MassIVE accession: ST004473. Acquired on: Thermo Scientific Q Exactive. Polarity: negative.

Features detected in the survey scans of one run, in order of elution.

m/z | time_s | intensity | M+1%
541.496 | 419 | 1.6e5 | -
518.655 | 419 | 1.5e5 | -
594.499 | 419 | 1.5e5 | -
730.669 | 419 | 1.5e5 | 80
482.654 | 419 | 1.5e5 | -
462.324 | 419 | 1.4e5 | -
678.997 | 419 | 1.4e5 | -
944.678 | 419 | 1.4e5 | 94
514.661 | 419 | 1.3e5 | -
606.328 | 419 | 1.3e5 | -
874.672 | 419 | 1.3e5 | -
819.672 | 419 | 1.3e5 | -
329.982 | 419 | 1.2e5 | -
410.652 | 419 | 1.2e5 | -
768.002 | 419 | 1.2e5 | -
519.321 | 419 | 1.2e5 | -
781.010 | 419 | 1.0e5 | -
141.973 | 419 | 9.8e4 | -
129.940 | 419 | 9.7e4 | -
447.985 | 419 | 9.6e4 | -
201.967 | 419 | 9.0e4 | -
194.976 | 419 | 8.6e4 | -
818.342 | 419 | 8.5e4 | -
357.482 | 419 | 8.4e4 | -
978.016 | 419 | 8.4e4 | -
758.502 | 419 | 8.1e4 | -
254.971 | 419 | 8.0e4 | -
572.990 | 419 | 7.9e4 | -
379.491 | 419 | 7.3e4 | -
821.004 | 419 | 6.7e4 | -
662.660 | 419 | 6.1e4 | -
679.662 | 419 | 5.9e4 | -
330.962 | 419 | 5.5e4 | -
870.677 | 419 | 5.5e4 | -
694.002 | 420 | 4.4e5 | 27
110.917 | 420 | 4.3e5 | -
426.988 | 420 | 4.3e5 | -
252.974 | 420 | 4.2e5 | -
275.481 | 420 | 4.2e5 | -
146.967 | 420 | 3.9e5 | -
434.491 | 420 | 3.8e5 | -
385.482 | 420 | 3.5e5 | -
352.989 | 420 | 3.5e5 | -
785.004 | 420 | 3.4e5 | 39
623.997 | 420 | 3.4e5 | -
693.337 | 420 | 3.3e5 | 29
480.657 | 420 | 3.3e5 | -
428.320 | 420 | 3.2e5 | -
444.656 | 420 | 3.2e5 | -
492.487 | 420 | 3.1e5 | -
836.675 | 420 | 3.0e5 | 122
838.672 | 420 | 3.0e5 | 106
513.996 | 420 | 2.8e5 | -
543.493 | 420 | 2.7e5 | -
428.985 | 420 | 2.7e5 | -
300.984 | 420 | 2.6e5 | -
326.488 | 420 | 2.5e5 | -
944.012 | 420 | 2.2e5 | 59
785.669 | 420 | 2.2e5 | -
802.671 | 420 | 2.1e5 | -
481.989 | 420 | 2.1e5 | -
595.498 | 420 | 2.1e5 | -
406.991 | 420 | 2.0e5 | -
783.672 | 420 | 2.0e5 | 103
463.655 | 420 | 1.9e5 | -
801.340 | 420 | 1.9e5 | -
697.996 | 420 | 1.9e5 | -
459.994 | 420 | 1.9e5 | -
493.485 | 420 | 1.9e5 | -
307.974 | 420 | 1.9e5 | -
439.484 | 420 | 1.8e5 | 42
802.006 | 420 | 1.8e5 | -
786.335 | 420 | 1.7e5 | -
625.993 | 420 | 1.7e5 | 61
304.978 | 420 | 1.7e5 | -
408.655 | 420 | 1.6e5 | -
443.325 | 420 | 1.6e5 | -
872.676 | 420 | 1.5e5 | -
834.013 | 420 | 1.5e5 | -
764.007 | 420 | 1.5e5 | -
425.657 | 420 | 1.5e5 | -
333.477 | 420 | 1.5e5 | -
660.664 | 420 | 1.4e5 | -
872.011 | 420 | 1.4e5 | -
360.977 | 420 | 1.3e5 | -
800.674 | 420 | 1.3e5 | -
979.348 | 420 | 1.3e5 | -
927.675 | 420 | 1.2e5 | -
678.331 | 420 | 1.2e5 | -
768.667 | 420 | 1.2e5 | -
800.008 | 420 | 1.2e5 | -
411.318 | 420 | 1.2e5 | -
588.661 | 420 | 1.2e5 | -
621.001 | 420 | 1.1e5 | -
980.013 | 420 | 1.1e5 | -
639.668 | 420 | 1.1e5 | -
603.666 | 420 | 1.1e5 | -
486.495 | 420 | 1.1e5 | -
698.662 | 420 | 1.1e5 | -
468.981 | 420 | 1.0e5 | -
